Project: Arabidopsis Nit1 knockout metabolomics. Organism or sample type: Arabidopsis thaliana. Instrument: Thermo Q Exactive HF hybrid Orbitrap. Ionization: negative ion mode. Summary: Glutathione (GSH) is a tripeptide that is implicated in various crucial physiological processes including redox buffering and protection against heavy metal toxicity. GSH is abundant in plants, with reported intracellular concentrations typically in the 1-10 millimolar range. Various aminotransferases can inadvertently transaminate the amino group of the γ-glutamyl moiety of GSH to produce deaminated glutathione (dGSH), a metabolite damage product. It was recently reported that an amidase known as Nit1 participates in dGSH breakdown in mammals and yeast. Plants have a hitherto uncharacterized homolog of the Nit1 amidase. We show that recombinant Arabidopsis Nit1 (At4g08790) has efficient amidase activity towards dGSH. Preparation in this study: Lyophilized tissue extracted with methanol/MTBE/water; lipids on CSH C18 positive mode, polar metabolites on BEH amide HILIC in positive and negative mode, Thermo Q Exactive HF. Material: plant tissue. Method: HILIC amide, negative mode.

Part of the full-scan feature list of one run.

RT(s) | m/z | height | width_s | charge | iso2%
192 | 265.912 | 1.2e6 | 4 | - | -
192 | 175.024 | 9.6e5 | 6 | - | -
192 | 159.886 | 3.2e5 | 4 | - | -
192 | 269.907 | 2.6e6 | 4 | - | -
192 | 61.396 | 1.9e6 | 3 | - | -
193 | 197.906 | 9.7e5 | 9 | - | -
194 | 186.905 | 1.7e6 | 10 | - | -
194 | 116.927 | 7.2e5 | 4 | - | -
195 | 254.015 | 9.7e5 | 5 | - | -
196 | 211.024 | 3.7e6 | 5 | - | -
196 | 212.004 | 8.5e5 | 7 | - | -
196 | 193.910 | 6.7e5 | 4 | - | -
196 | 200.020 | 6.5e5 | 4 | - | -
197 | 167.034 | 2.6e5 | 3 | - | -
198 | 403.085 | 1.0e6 | 3 | - | -
200 | 218.103 | 2.0e6 | 5 | - | -
200 | 62.587 | 2.3e6 | 11 | - | -
201 | 345.047 | 1.5e6 | 3 | - | -
201 | 305.070 | 8.5e5 | 3 | - | -
201 | 324.057 | 3.7e5 | 4 | - | -
201 | 175.024 | 1.6e6 | 4 | - | -
201 | 254.015 | 1.2e6 | 5 | - | -
201 | 408.042 | 7.0e5 | 7 | - | -
202 | 269.907 | 1.0e6 | 3 | - | -
202 | 388.089 | 3.9e5 | 4 | - | -
202 | 62.387 | 3.8e5 | 4 | - | -
202 | 112.027 | 3.7e5 | 5 | - | -
203 | 61.395 | 2.2e6 | 4 | - | -
203 | 300.021 | 2.8e5 | 4 | - | -
204 | 212.075 | 9.4e5 | 2 | - | -
205 | 62.121 | 3.3e6 | 4 | - | -
206 | 61.853 | 3.4e6 | 5 | - | -
207 | 61.396 | 1.6e6 | 4 | - | -
207 | 186.905 | 1.2e6 | 8 | - | -
207 | 197.906 | 9.7e5 | 3 | - | -
207 | 149.912 | 7.0e5 | 3 | - | -
207 | 247.892 | 4.2e5 | 8 | - | -
208 | 257.894 | 2.7e5 | 4 | - | -
209 | 247.947 | 3.9e6 | 81 | - | -
209 | 403.086 | 2.2e6 | 4 | - | -
209 | 61.395 | 2.4e6 | 21 | - | -
210 | 62.588 | 2.4e6 | 9 | - | -
210 | 115.002 | 3.6e5 | 9 | - | -
210 | 144.922 | 3.2e5 | 12 | - | -
210 | 269.907 | 1.9e6 | 5 | - | -
210 | 200.020 | 3.3e5 | 5 | - | -
210 | 464.178 | 2.8e5 | 3 | - | -
211 | 265.912 | 1.2e6 | 3 | - | -
211 | 116.927 | 8.2e5 | 4 | - | -
211 | 61.590 | 3.5e5 | 11 | - | -
212 | 124.983 | 3.8e6 | 35 | - | -
212 | 303.887 | 2.2e6 | 11 | - | -
212 | 282.902 | 1.1e6 | 12 | - | -
212 | 162.913 | 9.0e5 | 2 | - | -
212 | 282.010 | 7.0e5 | 5 | - | -
212 | 193.910 | 6.4e5 | 8 | - | -
212 | 385.089 | 9.0e5 | 5 | - | -
212 | 212.075 | 8.1e5 | 5 | - | -
212 | 62.399 | 7.7e5 | 4 | - | -
214 | 239.904 | 1.5e6 | 3 | - | -
214 | 412.182 | 6.1e5 | 7 | - | -
215 | 240.902 | 2.3e6 | 2 | - | -
215 | 103.919 | 1.9e6 | 4 | - | -
215 | 173.008 | 1.4e6 | 2 | - | -
215 | 223.036 | 1.3e6 | 3 | - | -
215 | 305.070 | 1.0e6 | 5 | - | -
215 | 116.927 | 9.0e5 | 2 | - | -
216 | 61.395 | 2.3e6 | 4 | - | -
216 | 498.141 | 6.4e5 | 4 | - | -
218 | 62.587 | 2.4e6 | 3 | - | -
219 | 103.919 | 1.1e6 | 4 | - | -
219 | 115.920 | 9.4e5 | 2 | - | -
219 | 211.901 | 9.0e5 | 2 | - | -
219 | 164.937 | 7.4e5 | 4 | - | -
219 | 149.912 | 7.3e5 | 3 | - | -
219 | 62.387 | 3.7e5 | 5 | - | -
220 | 61.395 | 1.9e6 | 3 | - | -
220 | 62.588 | 1.9e6 | 3 | - | -
221 | 182.045 | 2.8e6 | 2 | - | -
221 | 205.914 | 1.3e6 | 2 | - | -
221 | 741.473 | 2.5e6 | 1 | 1 | -
221 | 281.070 | 1.5e6 | 2 | - | -
221 | 214.035 | 1.1e6 | 1 | - | -
221 | 282.010 | 1.0e6 | 9 | - | -
221 | 247.892 | 9.3e5 | 2 | - | -
221 | 179.001 | 8.9e5 | 1 | - | -
221 | 291.055 | 8.0e5 | 2 | - | -
222 | 114.018 | 1.9e6 | 6 | - | -
222 | 115.002 | 1.7e6 | 2 | - | -
222 | 743.488 | 1.4e6 | 2 | - | -
222 | 300.021 | 1.1e6 | 7 | - | -
222 | 264.000 | 7.2e5 | 9 | - | -
222 | 201.004 | 4.6e5 | 13 | - | -
222 | 91.002 | 1.6e6 | 2 | - | -
222 | 100.932 | 1.2e6 | 1 | - | -
222 | 263.016 | 1.1e6 | 11 | - | -
222 | 201.015 | 5.6e5 | 6 | - | -
222 | 265.927 | 3.0e5 | 2 | - | -
223 | 254.948 | 8.4e5 | 8 | - | -
223 | 134.894 | 7.1e5 | 7 | - | -
223 | 198.021 | 6.7e5 | 6 | 1 | -
223 | 144.922 | 5.1e5 | 32 | - | -
223 | 412.183 | 4.5e5 | 15 | - | -
223 | 133.013 | 3.8e5 | 32 | - | -
223 | 168.886 | 3.3e5 | 10 | - | -
223 | 335.073 | 2.6e5 | 4 | - | -
223 | 132.029 | 2.5e5 | 11 | - | -
223 | 214.880 | 2.3e6 | 11 | - | -
223 | 224.827 | 3.3e5 | 15 | - | -
223 | 412.082 | 2.4e5 | 5 | - | -
224 | 132.867 | 7.4e5 | 4 | - | -
224 | 280.046 | 2.9e5 | 7 | - | -
224 | 223.061 | 2.5e5 | 18 | - | -
224 | 99.008 | 8.8e5 | 4 | - | -
224 | 216.877 | 6.5e5 | 10 | - | -
224 | 222.830 | 3.6e5 | 15 | - | -
224 | 154.998 | 2.8e5 | 12 | - | -
224 | 226.866 | 2.3e5 | 14 | - | -
225 | 338.037 | 4.9e5 | 11 | - | -
225 | 385.114 | 4.8e5 | 14 | - | -
226 | 114.018 | 1.2e6 | 2 | - | -
226 | 105.018 | 3.0e5 | 30 | - | -
226 | 187.041 | 2.5e5 | 9 | - | -
227 | 197.807 | 2.8e6 | 26 | 1 | 47
227 | 129.018 | 1.8e6 | 6 | - | -
227 | 224.869 | 3.3e5 | 15 | - | -
227 | 136.891 | 2.3e5 | 14 | - | -
227 | 100.932 | 1.5e6 | 7 | - | -
227 | 152.034 | 5.4e5 | 15 | - | -
227 | 449.186 | 3.2e5 | 10 | - | -
227 | 159.029 | 2.5e5 | 9 | - | -
227 | 395.193 | 2.2e5 | 14 | 1 | -
228 | 201.802 | 2.9e5 | 14 | - | -
228 | 243.968 | 2.4e5 | 12 | - | -
228 | 132.867 | 7.9e5 | 3 | - | -
229 | 129.018 | 1.9e6 | 16 | - | -
229 | 448.183 | 1.5e6 | 13 | - | -
229 | 114.019 | 1.2e6 | 14 | - | -
229 | 431.193 | 7.3e5 | 13 | 1 | -
229 | 231.932 | 6.3e5 | 31 | - | -
229 | 209.066 | 3.6e5 | 28 | 1 | -
229 | 516.152 | 3.1e5 | 7 | 1 | -
229 | 163.060 | 2.5e5 | 16 | - | -
230 | 344.099 | 3.7e5 | 8 | - | -
231 | 100.932 | 1.5e6 | 3 | - | -
231 | 309.119 | 3.0e5 | 10 | 1 | -
231 | 122.024 | 6.1e5 | 3 | - | -
232 | 100.932 | 1.5e6 | 5 | - | -
232 | 118.022 | 6.7e5 | 2 | - | -
233 | 91.002 | 1.7e6 | 16 | - | -
233 | 99.008 | 2.0e6 | 8 | - | -
233 | 122.024 | 8.1e5 | 4 | 1 | -
233 | 161.081 | 6.7e5 | 29 | - | -
234 | 87.008 | 2.3e6 | 3 | - | -
234 | 119.022 | 8.3e5 | 2 | - | -
235 | 115.003 | 1.0e6 | 10 | - | -
235 | 498.141 | 7.1e5 | 13 | - | -
235 | 101.023 | 4.8e5 | 27 | - | -
235 | 468.130 | 1.7e6 | 14 | - | -
235 | 132.867 | 9.0e5 | 7 | - | -
235 | 116.994 | 8.8e5 | 4 | - | -
235 | 111.008 | 5.6e5 | 23 | - | -
236 | 202.018 | 4.3e5 | 10 | - | -
236 | 321.058 | 2.6e5 | 15 | - | -
237 | 87.008 | 3.0e6 | 14 | - | -
237 | 146.965 | 1.6e6 | 7 | - | -
237 | 364.089 | 6.5e5 | 17 | 1 | -
237 | 200.020 | 5.7e5 | 32 | - | -
237 | 469.134 | 4.7e5 | 16 | - | -
237 | 149.045 | 4.2e5 | 14 | - | -
237 | 116.671 | 3.8e5 | 3 | - | -
237 | 117.367 | 3.6e5 | 4 | - | -
237 | 179.038 | 2.7e5 | 14 | - | -
237 | 258.043 | 2.6e5 | 4 | - | -
237 | 74.032 | 3.3e5 | 6 | - | -
237 | 118.580 | 2.3e5 | 5 | - | -
237 | 115.487 | 2.3e5 | 5 | - | -
237 | 235.918 | 2.1e5 | 8 | - | -
238 | 240.036 | 4.4e5 | 7 | - | -
238 | 279.858 | 7.4e5 | 9 | - | -
238 | 216.944 | 7.2e5 | 7 | - | -
238 | 273.002 | 6.5e5 | 6 | - | -
238 | 201.996 | 4.5e5 | 8 | - | -
238 | 281.855 | 2.5e5 | 8 | - | -
238 | 241.884 | 2.5e5 | 7 | - | -
239 | 117.042 | 1.2e6 | 4 | 1 | -
239 | 309.047 | 9.9e5 | 8 | 1 | -
239 | 277.861 | 8.7e5 | 9 | - | -
239 | 257.028 | 5.1e5 | 5 | - | -
239 | 117.026 | 4.3e5 | 7 | - | -
239 | 217.971 | 4.2e5 | 8 | - | -
239 | 213.017 | 3.3e5 | 7 | - | -
239 | 377.109 | 3.1e5 | 18 | - | -
239 | 291.055 | 3.0e5 | 11 | - | -
239 | 464.178 | 2.9e5 | 7 | - | -
239 | 404.069 | 3.7e5 | 13 | - | -
240 | 117.041 | 1.6e6 | 6 | - | -
240 | 146.965 | 1.7e6 | 3 | - | -
240 | 187.860 | 1.4e6 | 30 | - | -
240 | 162.939 | 9.3e5 | 11 | - | -
